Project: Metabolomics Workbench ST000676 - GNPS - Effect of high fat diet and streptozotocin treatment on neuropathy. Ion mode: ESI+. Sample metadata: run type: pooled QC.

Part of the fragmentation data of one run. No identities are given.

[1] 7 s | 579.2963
301.1363 = 100

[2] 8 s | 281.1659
121.0269 = 3
123.0320 = 4
149.0230 = 53
150.0265 = 87
151.0279 = 100
205.0841 = 4
206.0862 = 10
207.0928 = 24
281.1638 = 22

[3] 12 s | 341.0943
59.0616 = 44
152.0616 = 88
165.0673 = 50
167.0820 = 24
214.9503 = 56
215.0229 = 22
220.9393 = 14
220.9753 = 17
228.0892 = 37
229.0366 = 100
236.9287 = 14
247.0496 = 38
258.9608 = 24
265.0537 = 58
280.9231 = 44
296.8662 = 13
296.9504 = 69
323.0786 = 20

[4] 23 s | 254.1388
65.0415 = 4
80.9488 = 8
92.0524 = 11
96.9228 = 10
108.0418 = 10
112.0523 = 11
112.8938 = 61
114.8925 = 72
137.0703 = 5
138.0503 = 11
140.0666 = 10
141.0690 = 11
146.0713 = 6
156.0096 = 16
156.0403 = 55
178.0194 = 5
212.8322 = 8
254.1398 = 100

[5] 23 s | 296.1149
104.1066 = 11
112.8942 = 5
114.8923 = 34
116.8915 = 8
121.0263 = 3
136.9368 = 3
149.0231 = 100
184.0927 = 3
205.0884 = 19
236.9912 = 29
240.0851 = 3
279.1604 = 23

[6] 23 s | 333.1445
136.9395 = 100
168.9477 = 6
234.9171 = 78

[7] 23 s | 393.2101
112.8957 = 25
114.8932 = 58
136.9386 = 12
138.9362 = 2
212.8701 = 4
218.9435 = 3
252.8600 = 3
276.9047 = 2
292.8752 = 13
294.8730 = 100
294.9273 = 6
310.8396 = 3

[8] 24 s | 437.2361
112.8960 = 37
114.8922 = 100
116.8901 = 32
136.9379 = 25
138.9371 = 21
166.9487 = 34
272.8249 = 74
278.8961 = 30
280.9035 = 29
281.0048 = 16
294.8702 = 59
296.8754 = 26
336.8826 = 18
338.8658 = 50
338.9918 = 23
354.8792 = 13
377.0623 = 15
377.1254 = 16

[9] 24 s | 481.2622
136.9399 = 100
202.9696 = 7
218.9428 = 76
234.9169 = 22
284.9718 = 8
300.9470 = 74
316.9203 = 81
382.9500 = 19
398.9218 = 15

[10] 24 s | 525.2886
112.8954 = 15
114.8934 = 44
136.9402 = 19
202.9641 = 9
218.9449 = 18
262.9266 = 30
263.0461 = 13
270.8321 = 12
278.9006 = 72
284.9754 = 16
292.8769 = 26
294.8696 = 12
300.9471 = 11
307.0169 = 11
360.9563 = 19
426.7608 = 10
442.9061 = 63
525.2827 = 100

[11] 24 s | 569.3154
112.8967 = 9
136.9385 = 11
166.9470 = 9
218.9431 = 11
234.9163 = 11
291.0423 = 10
292.8766 = 13
294.8753 = 8
307.0137 = 100
316.9208 = 8
389.0014 = 14
389.0204 = 10
404.9892 = 11
471.0201 = 42
471.0890 = 6
486.8934 = 7
486.9946 = 22
569.3074 = 39

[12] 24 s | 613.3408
136.9394 = 46
138.9374 = 19
218.9427 = 30
220.9403 = 13
234.9177 = 46
236.9151 = 31
284.9705 = 25
292.8760 = 19
316.9202 = 52
318.9201 = 50
332.8947 = 30
334.8898 = 41
414.9016 = 20
416.8980 = 44
448.9779 = 26
514.8713 = 100
515.8730 = 22
530.9785 = 17

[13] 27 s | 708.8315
136.9396 = 15
218.9434 = 11
234.9165 = 41
316.9206 = 47
332.8958 = 53
414.8995 = 36
430.8664 = 7
512.8751 = 72
528.8498 = 12
610.8519 = 100
626.8261 = 3
708.8304 = 79

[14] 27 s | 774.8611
136.9391 = 8
218.9429 = 12
234.9181 = 11
300.9460 = 11
316.9197 = 43
332.8965 = 11
398.9240 = 14
414.8994 = 14
480.9294 = 17
496.9012 = 42
512.8752 = 8
578.7292 = 3
578.9032 = 33
594.8773 = 54
610.8503 = 7
676.8840 = 27
692.8539 = 2
774.8580 = 100

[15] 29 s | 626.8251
114.8985 = 23
136.9388 = 28
166.9517 = 26
176.8742 = 25
234.9149 = 59
283.0494 = 32
332.8934 = 98
346.9216 = 18
425.1200 = 22
425.1497 = 25
430.8786 = 20
447.0638 = 41
454.1840 = 20
528.8273 = 39
528.8553 = 100
528.9045 = 39
566.8572 = 22
626.8309 = 86

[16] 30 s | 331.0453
98.9855 = 4
138.0219 = 4
149.0240 = 5
161.0382 = 4
163.0493 = 4
166.9514 = 14
181.0662 = 8
207.0433 = 12
225.0525 = 17
249.0518 = 4
251.0317 = 10
269.0424 = 18
287.0539 = 30
296.2191 = 8
296.2383 = 13
314.1564 = 4
314.2434 = 5
331.0457 = 100

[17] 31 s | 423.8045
371.2573 = 48
405.3100 = 50
407.2573 = 100

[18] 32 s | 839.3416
425.1352 = 55
453.1662 = 100
839.3388 = 14

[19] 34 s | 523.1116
425.1358 = 100
455.1713 = 6
523.1100 = 12

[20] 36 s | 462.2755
119.0844 = 17
120.0879 = 9
121.0921 = 2
135.0785 = 4
136.0818 = 3
137.0869 = 1
271.2104 = 1
281.1349 = 1
282.1374 = 2
296.1172 = 1
297.1281 = 1
383.9766 = 1
416.2160 = 8
417.2202 = 39
427.1743 = 3
443.9827 = 2
445.2936 = 4
462.2748 = 100

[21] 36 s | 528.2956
114.0661 = 2
119.0843 = 37
135.0783 = 13
147.0647 = 4
277.1065 = 2
281.1429 = 7
327.2010 = 4
394.0831 = 2
415.2114 = 100
453.1642 = 2
454.1740 = 25
468.1348 = 9
493.3867 = 5
511.3773 = 3
528.2939 = 48

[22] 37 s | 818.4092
119.0849 = 9
135.0787 = 2
281.1381 = 5
387.1808 = 29
404.2070 = 20
415.2129 = 100
432.2392 = 56
818.4124 = 39

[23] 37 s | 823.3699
409.1621 = 32
437.1940 = 100
453.1619 = 4
823.3708 = 44

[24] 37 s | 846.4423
119.0854 = 13
135.0802 = 4
281.1393 = 11
295.1183 = 3
397.2032 = 4
415.2119 = 100
432.2390 = 52
846.4448 = 21

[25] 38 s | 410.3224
135.1173 = 3
161.1252 = 3
189.1622 = 2
195.1258 = 5
215.1785 = 5
221.1510 = 5
243.2083 = 2
247.1722 = 2
297.2555 = 2
321.2597 = 5
339.2698 = 12
357.2785 = 100
375.2911 = 14
393.3095 = 9
410.3253 = 33

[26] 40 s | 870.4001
453.1669 = 22
454.1711 = 43
455.1690 = 100
456.1711 = 81

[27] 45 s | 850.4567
119.0849 = 9
120.0881 = 6
415.2112 = 23
416.2144 = 60
417.2186 = 78
418.2187 = 54
419.2239 = 26
432.2402 = 13
433.2430 = 28
434.2451 = 37
435.1711 = 20
435.2454 = 27
436.1756 = 21
436.2508 = 13
437.1955 = 62
438.1978 = 24
454.1774 = 7
850.4508 = 100

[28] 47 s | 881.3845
453.1666 = 28
467.1831 = 100
881.3876 = 25

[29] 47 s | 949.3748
437.1924 = 3
453.1657 = 77
475.1488 = 30
535.1655 = 52
535.2277 = 3
889.3461 = 100
949.3696 = 47

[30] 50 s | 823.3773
409.1719 = 23
437.1939 = 100
453.1672 = 4
454.1667 = 3
455.1706 = 6
823.3801 = 67

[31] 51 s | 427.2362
59.0636 = 22
107.0858 = 1
119.0852 = 1
133.0989 = 1
262.9823 = 1
363.3177 = 2
367.2291 = 2
410.3093 = 3
427.2358 = 100

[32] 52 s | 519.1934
119.0864 = 2
415.2088 = 4
416.2142 = 8
437.1941 = 100
459.1738 = 24
502.2906 = 5
519.1979 = 26

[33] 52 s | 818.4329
119.0836 = 11
133.0653 = 6
251.1253 = 11
252.1344 = 11
281.1286 = 5
331.1306 = 9
385.2116 = 5
386.2014 = 8
387.1897 = 100
403.2264 = 16
404.2159 = 54
415.2121 = 73
416.2200 = 17
417.2161 = 5
432.2360 = 24
433.2389 = 7
633.5912 = 14
818.4315 = 51

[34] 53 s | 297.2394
95.0844 = 8
122.0293 = 7
133.0630 = 9
135.1157 = 6
147.1148 = 11
149.0216 = 94
150.0276 = 100
181.1245 = 6
205.0809 = 8
206.0906 = 35
209.1930 = 9
243.2067 = 5
261.2027 = 8
261.2243 = 8
279.2335 = 69
280.1606 = 60
281.0428 = 7
297.2402 = 95

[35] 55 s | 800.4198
119.0854 = 10
281.1435 = 4
313.1164 = 5
313.1328 = 4
343.1396 = 3
369.1815 = 36
385.1607 = 3
385.2031 = 4
386.2054 = 15
386.2274 = 11
387.1878 = 3
397.2118 = 3
399.1876 = 5
414.2235 = 4
415.2113 = 100
432.2355 = 40
449.1447 = 9
800.4142 = 48

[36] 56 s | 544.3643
88.1128 = 14
129.1038 = 1
184.0773 = 2
185.0736 = 1
186.0741 = 1
410.2459 = 1
438.1931 = 1
457.2784 = 1
473.3531 = 1
484.1277 = 1
484.1649 = 1
488.0987 = 1
488.1361 = 1
491.1340 = 1
527.2022 = 1
527.2875 = 1
542.6269 = 1
544.3563 = 100

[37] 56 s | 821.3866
407.1803 = 80
423.1555 = 3
437.1925 = 100
453.1673 = 20
479.2385 = 6
821.3866 = 59

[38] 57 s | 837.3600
422.2018 = 2
423.1565 = 68
437.1967 = 6
438.1992 = 5
439.1974 = 3
453.1672 = 100
495.2159 = 15
837.3636 = 39

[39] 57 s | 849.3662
435.1546 = 100
437.1929 = 20
453.1666 = 34
849.3729 = 39

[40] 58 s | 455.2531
59.0627 = 25
419.3308 = 1
420.3182 = 1
455.2532 = 100

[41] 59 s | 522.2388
105.0708 = 2
260.9923 = 5
265.1117 = 3
337.0262 = 8
385.1727 = 5
393.0884 = 28
449.1491 = 100
466.1819 = 2
505.2236 = 31
522.2436 = 33

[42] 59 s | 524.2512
331.1313 = 10
377.0956 = 3
387.1948 = 6
395.0992 = 19
433.1418 = 3
433.1633 = 3
451.1618 = 100
507.2327 = 9

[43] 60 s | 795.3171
381.1096 = 10
453.1672 = 100
795.3162 = 13

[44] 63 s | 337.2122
59.0627 = 34
119.0843 = 1
133.0635 = 6
157.1022 = 2
159.1190 = 3
169.1074 = 1
187.1104 = 3
216.9522 = 3
223.0986 = 1
279.0983 = 2
319.2154 = 2
319.2573 = 3
337.2120 = 100

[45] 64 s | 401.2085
59.0618 = 34
88.1134 = 55
89.1175 = 17
119.0829 = 9
133.0659 = 9
134.0666 = 13
157.0992 = 4
187.1028 = 15
188.1118 = 19
233.1181 = 7
234.1213 = 22
296.9598 = 8
335.1305 = 6
338.1726 = 5
338.1960 = 5
341.0814 = 9
384.1920 = 14
401.2100 = 100

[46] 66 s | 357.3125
59.0627 = 83
119.0823 = 5
128.0631 = 5
129.0633 = 5
151.1112 = 8
175.1517 = 4
227.0484 = 25
228.0414 = 18
228.0559 = 12
235.1525 = 5
256.9624 = 7
283.1150 = 21
284.1120 = 53
308.2219 = 8
322.2445 = 15
340.1765 = 90
340.2479 = 18
357.3110 = 100

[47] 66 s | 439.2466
59.0670 = 10
83.0493 = 11
111.0457 = 10
119.0840 = 100
133.0685 = 5
151.0770 = 5
183.1145 = 4
237.0658 = 4
255.2124 = 6
256.9595 = 9
261.1085 = 55
334.8612 = 10
397.1706 = 3
398.0937 = 3
398.2711 = 3
403.3474 = 11
421.2133 = 8
421.3417 = 30

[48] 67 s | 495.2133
86.0968 = 2
104.1056 = 10
105.1101 = 3
124.9977 = 5
184.0718 = 93
185.0755 = 24
312.2632 = 5
435.1576 = 4
437.1914 = 4
460.3462 = 2
476.3264 = 2
477.3185 = 23
495.2176 = 100

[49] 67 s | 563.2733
59.0621 = 9
503.2050 = 3
503.2894 = 7
563.2684 = 100

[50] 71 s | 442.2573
59.0617 = 3
119.0845 = 13
133.0622 = 5
135.0786 = 5
171.1127 = 3
199.1089 = 3
207.1021 = 3
263.1290 = 40
322.2193 = 2
388.3199 = 2
397.2007 = 100
406.3242 = 3
425.3180 = 3
442.2586 = 70

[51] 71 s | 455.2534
59.0625 = 40
119.0863 = 4
395.2004 = 1
401.3408 = 1
419.3519 = 4
437.3126 = 1
455.2552 = 100

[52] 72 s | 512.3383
89.0612 = 2
104.1074 = 2
184.0737 = 14
327.1980 = 10
413.3344 = 3
441.3710 = 11
454.2729 = 2
459.3803 = 9
467.3748 = 2
468.3741 = 2
477.3936 = 7
494.3232 = 6
494.3794 = 2
494.3954 = 3
494.4227 = 2
495.3961 = 6
495.4126 = 4
512.3317 = 100

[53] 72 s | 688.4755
274.2737 = 100
503.3074 = 3
590.3110 = 3

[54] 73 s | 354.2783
69.0737 = 5
88.1101 = 57
95.0877 = 10
133.0609 = 8
137.1267 = 12
175.1346 = 15
187.1099 = 14
225.0696 = 20
253.1482 = 21
295.1625 = 6
309.2390 = 23
319.2583 = 53
337.1623 = 24
337.1823 = 30
337.2096 = 18
337.2276 = 18
337.2620 = 77
354.2778 = 100

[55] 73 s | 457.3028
59.0623 = 15
119.0834 = 2
133.1000 = 9
135.0852 = 2
156.1366 = 5
157.1364 = 4
159.1155 = 3
161.1318 = 18
245.2334 = 1
281.1397 = 6
299.1542 = 3
337.2000 = 5
337.2188 = 2
397.2131 = 1
399.2472 = 5
399.2594 = 1
404.3121 = 4
457.2998 = 100

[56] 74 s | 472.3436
119.0848 = 32
133.0654 = 6
135.0823 = 2
263.1258 = 7
279.2305 = 2
321.1685 = 6
367.3505 = 3
391.3590 = 10
395.3535 = 11
397.1969 = 6
401.3256 = 2
401.3483 = 4
419.3481 = 13
427.2042 = 6
437.3565 = 9
455.2437 = 100
455.3770 = 18
472.3406 = 61

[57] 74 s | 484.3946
88.1120 = 13
184.0739 = 8
186.0771 = 4
263.2372 = 5
309.2468 = 4
319.2647 = 5
371.3204 = 7
385.3480 = 6
389.3357 = 4
403.3596 = 26
407.3658 = 9
413.3400 = 37
421.3683 = 17
431.3488 = 58
449.3608 = 52
467.2535 = 6
467.3704 = 100
484.3875 = 67

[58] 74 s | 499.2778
59.0639 = 10
89.0629 = 4
102.1258 = 1
103.0848 = 2
133.0837 = 2
327.2060 = 4
328.2094 = 11
366.0329 = 4
399.2580 = 1
439.2049 = 1
481.3502 = 2
482.3850 = 2
499.2767 = 100

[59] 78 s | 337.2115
59.0622 = 100
117.0663 = 2
133.0718 = 6
159.1184 = 5
187.1060 = 2
216.9516 = 7
279.0914 = 10
301.1563 = 3
319.2690 = 6
337.2119 = 91

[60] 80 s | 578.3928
184.0727 = 12
502.3262 = 6
520.3394 = 100
578.3926 = 16

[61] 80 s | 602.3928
104.1073 = 2
184.0722 = 8
526.3325 = 4
544.3397 = 100
602.3882 = 15

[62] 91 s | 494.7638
104.1073 = 35
124.9962 = 9
147.1141 = 7
184.0723 = 100
190.1719 = 7
289.2520 = 7
453.1608 = 17
454.1618 = 9
458.3659 = 12
459.3416 = 16
459.3667 = 6
476.3036 = 9
476.3250 = 33
476.3774 = 59
477.3246 = 18
477.3523 = 9
477.3796 = 22
477.3927 = 6

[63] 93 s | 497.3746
86.0971 = 3
104.1076 = 12
105.1106 = 4
124.9999 = 6
184.0729 = 100
185.0759 = 39
314.2764 = 5
479.3321 = 36
495.7628 = 3

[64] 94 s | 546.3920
86.0973 = 3
104.1071 = 18
124.9990 = 4
184.0730 = 100
258.1109 = 3
363.2861 = 3
528.3423 = 47
544.6137 = 4

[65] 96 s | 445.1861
147.1199 = 2
205.0436 = 4
223.0541 = 15
271.1846 = 1
271.2040 = 5
271.2194 = 1
279.1187 = 3
372.0634 = 3
389.1347 = 23
428.1205 = 11
445.1891 = 100

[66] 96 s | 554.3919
104.1067 = 2
184.0729 = 13
478.3271 = 6
496.3394 = 100
554.3926 = 15

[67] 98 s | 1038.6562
459.2491 = 2
496.3360 = 1
518.3206 = 29
519.3235 = 4
520.3062 = 1
534.2890 = 1
536.2996 = 1
542.3248 = 1
543.3336 = 2
544.3375 = 1
568.3354 = 4
569.3408 = 1
1013.6137 = 2
1013.6594 = 12
1014.6666 = 1
1014.7028 = 1
1038.6582 = 100

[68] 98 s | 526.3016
104.1082 = 15
177.1164 = 4
184.0801 = 4
203.0079 = 7
262.0753 = 9
363.2940 = 11
459.2396 = 11
459.2574 = 13
459.2723 = 9
475.2213 = 14
478.2520 = 5
483.2450 = 30
485.2935 = 9
497.3442 = 5
509.3994 = 9
518.3200 = 53
518.3627 = 7
526.3006 = 100

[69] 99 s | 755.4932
104.1093 = 4
184.0732 = 7
313.2786 = 3
459.2498 = 17
460.2590 = 6
462.2773 = 2
478.3248 = 7
496.3413 = 78
497.3447 = 34
518.3188 = 100
519.3262 = 53
520.3135 = 2
599.4595 = 3
755.4922 = 76

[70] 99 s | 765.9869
104.1058 = 2
459.2484 = 22
518.3201 = 100
519.3265 = 5
765.9902 = 31

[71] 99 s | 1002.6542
459.2504 = 1
496.3409 = 7
510.3596 = 1
518.3241 = 4
534.2990 = 1
754.9991 = 1
991.6740 = 28
992.6760 = 1
992.7128 = 1
999.4487 = 1
1002.6570 = 100

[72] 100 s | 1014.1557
104.1077 = 3
459.2456 = 29
460.2538 = 3
518.3215 = 100
519.3240 = 26
1014.1549 = 86

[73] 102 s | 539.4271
187.1494 = 3
249.1824 = 4
265.2107 = 3
375.3676 = 3
379.2903 = 5
383.2823 = 3
391.3569 = 12
392.3613 = 4
405.3743 = 4
467.3917 = 8
468.3964 = 7
485.3997 = 8
503.4103 = 39
504.4207 = 18
518.3260 = 4
521.4170 = 100
522.4243 = 19
534.2930 = 4

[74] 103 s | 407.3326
69.0723 = 4
71.0862 = 6
89.0619 = 20
133.0802 = 3
133.0887 = 17
149.0224 = 52
155.0102 = 13
177.1083 = 7
239.1468 = 100
240.0974 = 4
330.2634 = 14
372.2973 = 5
389.3037 = 15
